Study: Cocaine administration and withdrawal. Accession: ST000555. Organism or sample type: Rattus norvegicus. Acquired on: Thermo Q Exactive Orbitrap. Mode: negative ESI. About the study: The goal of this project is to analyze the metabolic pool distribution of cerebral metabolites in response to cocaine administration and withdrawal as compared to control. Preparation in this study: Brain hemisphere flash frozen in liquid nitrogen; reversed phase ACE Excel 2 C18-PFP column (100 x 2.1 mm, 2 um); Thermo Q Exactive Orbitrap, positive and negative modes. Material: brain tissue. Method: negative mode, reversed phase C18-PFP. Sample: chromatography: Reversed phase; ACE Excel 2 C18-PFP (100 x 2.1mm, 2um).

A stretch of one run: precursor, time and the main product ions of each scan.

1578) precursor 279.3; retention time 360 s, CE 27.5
large, above 30% of base peak: [261.2]
medium, 5-30%: [243.2,259.2,262.3]
small, below 5%: [279.2]

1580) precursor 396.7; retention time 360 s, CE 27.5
large, above 30% of base peak: [279.4,340.2,351.3,352.1,366.5,369.2,377.4,379.5]
medium, 5-30%: [286.8,364.4]

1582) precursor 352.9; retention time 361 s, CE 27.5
large, above 30% of base peak: [324.2,325.3,335.3,336.2,337.3]
medium, 5-30%: [279.6,320.5,321.2,334.6,338.3]

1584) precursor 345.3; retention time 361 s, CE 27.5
large, above 30% of base peak: [313.3]
medium, 5-30%: [314.3]
small, below 5%: [331.3]

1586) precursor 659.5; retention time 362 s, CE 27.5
large, above 30% of base peak: [365.2,598.6,627.5,628.6]
medium, 5-30%: [279.2,281.5,616.5,640.5,641.7,642.6]

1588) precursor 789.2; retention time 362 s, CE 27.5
large, above 30% of base peak: [699.6]
medium, 5-30%: [642.5,655.7,700.5]
small, below 5%: [656.6,701.7,713.7,731.7,744.2]

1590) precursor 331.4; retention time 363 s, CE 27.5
large, above 30% of base peak: [313.3]
medium, 5-30%: [314.2]
small, below 5%: [331.3]

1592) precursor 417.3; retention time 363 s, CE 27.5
large, above 30% of base peak: [325.2,343.2]

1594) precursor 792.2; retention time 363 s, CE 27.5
large, above 30% of base peak: [643.5,644.6,700.6,701.6]
medium, 5-30%: [642.6,669.6,671.4,699.7,702.6,730.5]

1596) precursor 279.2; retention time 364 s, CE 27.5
large, above 30% of base peak: [261.3]
medium, 5-30%: [262.2]
small, below 5%: [233.1,234.1,235.3,243.3,244.1,259.2,260.3]

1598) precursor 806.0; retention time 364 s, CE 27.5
large, above 30% of base peak: [643.6,644.6]
medium, 5-30%: [464.3,642.6,673.7,714.9,744.4,754.6,759.4,806.4]

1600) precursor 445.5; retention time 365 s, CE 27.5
large, above 30% of base peak: [313.3,415.3]
medium, 5-30%: [191.0,314.3,416.4,427.4]
small, below 5%: [295.3,331.3,428.4]

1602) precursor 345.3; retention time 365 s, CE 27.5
large, above 30% of base peak: [313.3]
medium, 5-30%: [314.3,331.3]

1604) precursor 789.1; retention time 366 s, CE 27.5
large, above 30% of base peak: [699.6]
medium, 5-30%: [655.5,656.6,700.6,701.5]
small, below 5%: [279.2,713.7,730.3,744.4,773.7]

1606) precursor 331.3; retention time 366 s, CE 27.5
large, above 30% of base peak: [313.3]
medium, 5-30%: [314.3]
small, below 5%: [331.3]

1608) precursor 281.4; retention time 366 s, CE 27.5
large, above 30% of base peak: [262.4,263.3,281.4]
medium, 5-30%: [189.1,225.3,237.1,248.2,249.1,253.1,264.3]

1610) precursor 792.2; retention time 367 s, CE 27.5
large, above 30% of base peak: [643.6,644.5,671.5,700.6,701.7,730.6]
medium, 5-30%: [642.6,645.5,670.8,699.7]

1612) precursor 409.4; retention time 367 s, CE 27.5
large, above 30% of base peak: [335.3]
medium, 5-30%: [336.4,391.2]
small, below 5%: [349.2,352.3,392.4]

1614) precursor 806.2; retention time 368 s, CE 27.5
large, above 30% of base peak: [389.4,551.3,643.5,644.6,672.8,759.6]
medium, 5-30%: [501.4,671.5,714.3,749.6]

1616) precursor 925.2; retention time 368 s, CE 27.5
large, above 30% of base peak: [837.3]
medium, 5-30%: [487.2,663.2,664.3,838.1]
small, below 5%: [863.6,894.6,903.4,904.0]

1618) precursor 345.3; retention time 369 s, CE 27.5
large, above 30% of base peak: [313.3]
medium, 5-30%: [314.2]
small, below 5%: [331.3]

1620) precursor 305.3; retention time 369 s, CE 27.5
large, above 30% of base peak: [261.3,287.2]
medium, 5-30%: [207.2,260.5,262.4,288.3,303.3]
small, below 5%: [233.3,285.4,286.3]

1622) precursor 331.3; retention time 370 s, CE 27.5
large, above 30% of base peak: [313.3]
medium, 5-30%: [314.3]
small, below 5%: [331.3]

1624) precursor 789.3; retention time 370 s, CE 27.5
large, above 30% of base peak: [699.7]
medium, 5-30%: [279.3,642.5,655.6,700.6]
small, below 5%: [656.5,731.4,773.6]

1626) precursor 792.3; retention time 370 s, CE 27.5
large, above 30% of base peak: [671.5,700.7,730.5]
medium, 5-30%: [643.6,644.7,645.6,672.5,699.6,701.7,715.4]

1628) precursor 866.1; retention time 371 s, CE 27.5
large, above 30% of base peak: [702.6,718.4,719.4,804.6]
medium, 5-30%: [703.5,743.5,744.6,745.6,803.5,855.7]

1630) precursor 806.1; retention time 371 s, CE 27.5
large, above 30% of base peak: [253.2,341.4,500.4,551.4,643.5,644.6,672.6,714.5,744.6,759.6]

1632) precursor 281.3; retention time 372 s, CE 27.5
large, above 30% of base peak: [262.6,263.3,281.3]
medium, 5-30%: [169.3,248.3,261.2,264.2]
small, below 5%: [97.8,249.0,253.1]

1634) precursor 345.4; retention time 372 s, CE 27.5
large, above 30% of base peak: [313.3]
medium, 5-30%: [314.3,331.3]

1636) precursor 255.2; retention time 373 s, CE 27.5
large, above 30% of base peak: [255.2]
medium, 5-30%: [237.2]
small, below 5%: [210.2,211.1,219.1,233.1,236.3,238.2]

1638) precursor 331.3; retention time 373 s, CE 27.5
large, above 30% of base peak: [313.3]
medium, 5-30%: [314.2]
small, below 5%: [331.3]

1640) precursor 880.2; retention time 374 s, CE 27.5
large, above 30% of base peak: [716.4,717.4]
medium, 5-30%: [281.3,718.7,731.3,732.6,743.7,744.7,804.3,847.8]

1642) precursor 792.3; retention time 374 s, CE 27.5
large, above 30% of base peak: [671.5,700.0,700.7,701.6]
medium, 5-30%: [283.3,327.2,643.5,644.5,645.5,730.4]

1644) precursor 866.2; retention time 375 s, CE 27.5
large, above 30% of base peak: [804.5]
medium, 5-30%: [719.6,745.5,746.4]
small, below 5%: [718.9,789.4]

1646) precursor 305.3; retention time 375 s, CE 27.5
large, above 30% of base peak: [261.2]
medium, 5-30%: [260.2,262.3,286.3,287.3,288.2]
small, below 5%: [207.3,277.0,279.3,285.3]

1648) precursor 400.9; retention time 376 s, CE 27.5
large, above 30% of base peak: [294.9,400.9]
small, below 5%: [296.0]

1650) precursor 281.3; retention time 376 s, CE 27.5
large, above 30% of base peak: [236.7,251.2,262.2,263.3,264.1]
medium, 5-30%: [205.0,248.0,249.3,265.2,281.4]

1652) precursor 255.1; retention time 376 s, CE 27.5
large, above 30% of base peak: [255.3]
medium, 5-30%: [210.6,211.2,221.9,223.1,227.1,236.1,237.3,238.4]
small, below 5%: [155.0]

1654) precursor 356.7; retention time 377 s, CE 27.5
large, above 30% of base peak: [295.0,312.6]
medium, 5-30%: [310.9,311.9,337.1]
small, below 5%: [309.6,313.4,314.3,319.1,345.3]

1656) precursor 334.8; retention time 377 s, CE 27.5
large, above 30% of base peak: [295.0]
small, below 5%: [296.0]

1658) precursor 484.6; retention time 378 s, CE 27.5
large, above 30% of base peak: [440.9]
medium, 5-30%: [459.0,484.9]
small, below 5%: [378.8,400.9,453.1,462.2,462.9]

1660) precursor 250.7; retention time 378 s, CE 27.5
large, above 30% of base peak: [189.0,206.6]
medium, 5-30%: [178.0,179.1,205.6,220.1,233.1,234.1,235.1]
small, below 5%: [186.9]

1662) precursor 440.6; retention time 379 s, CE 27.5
large, above 30% of base peak: [400.9]
medium, 5-30%: [334.9,378.6,394.9,396.2,397.0,418.6,422.8,430.8,431.8]

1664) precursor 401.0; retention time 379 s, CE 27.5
large, above 30% of base peak: [294.9,400.9]
medium, 5-30%: [377.9]
small, below 5%: [296.0,357.0,383.0,387.0,392.2]

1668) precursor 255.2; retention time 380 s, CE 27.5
large, above 30% of base peak: [236.8,255.2]
medium, 5-30%: [183.9,211.1]
small, below 5%: [186.9,195.0,216.2,223.0,226.3,237.8]

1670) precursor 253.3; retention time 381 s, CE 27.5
large, above 30% of base peak: [234.8,253.1]
medium, 5-30%: [100.8,178.9,208.1,209.0,223.1,224.1,225.0,236.1]

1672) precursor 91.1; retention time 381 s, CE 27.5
large, above 30% of base peak: [91.0]
medium, 5-30%: [70.9]
small, below 5%: [59.1,88.9]

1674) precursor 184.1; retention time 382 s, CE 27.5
large, above 30% of base peak: [89.0,139.1,165.1]
medium, 5-30%: [57.0,93.0,97.0,101.1,140.1,141.0,166.2]

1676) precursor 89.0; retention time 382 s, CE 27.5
large, above 30% of base peak: [88.9]
small, below 5%: [88.1]

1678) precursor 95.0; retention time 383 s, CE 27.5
large, above 30% of base peak: [94.9]
small, below 5%: [64.9]

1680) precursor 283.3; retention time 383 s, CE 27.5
large, above 30% of base peak: [238.9,264.8,273.7,283.0]
medium, 5-30%: [137.1,238.1,239.9,262.1,265.8,283.6]

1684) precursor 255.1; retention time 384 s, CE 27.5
large, above 30% of base peak: [236.9]
medium, 5-30%: [235.9,238.1,255.1]
small, below 5%: [223.0,245.9]

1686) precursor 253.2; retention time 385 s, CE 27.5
large, above 30% of base peak: [235.0,253.0]
medium, 5-30%: [208.9,234.1,235.9]
small, below 5%: [190.8,210.0,231.1,242.9,244.1]

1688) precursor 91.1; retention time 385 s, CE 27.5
large, above 30% of base peak: [91.0]
medium, 5-30%: [58.9,71.0]
small, below 5%: [89.0]

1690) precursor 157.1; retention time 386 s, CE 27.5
large, above 30% of base peak: [157.0]
medium, 5-30%: [113.1,139.0]
small, below 5%: [71.0,101.0,111.0,112.1,127.0,137.9,149.0]

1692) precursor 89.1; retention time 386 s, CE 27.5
large, above 30% of base peak: [89.0]
medium, 5-30%: [88.1]

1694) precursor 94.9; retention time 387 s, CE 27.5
large, above 30% of base peak: [95.0]
medium, 5-30%: [94.3]

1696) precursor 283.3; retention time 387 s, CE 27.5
large, above 30% of base peak: [238.9,264.9,274.5]
medium, 5-30%: [224.2,243.0,256.3,261.9,264.0,266.0,283.1]

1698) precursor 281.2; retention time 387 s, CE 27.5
large, above 30% of base peak: [236.9,262.7,281.1]
medium, 5-30%: [223.0,236.0,251.1,260.0,263.8,265.9,272.8]

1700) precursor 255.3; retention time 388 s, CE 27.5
large, above 30% of base peak: [236.9]
medium, 5-30%: [236.1,237.9,255.1]
small, below 5%: [211.0,234.0]
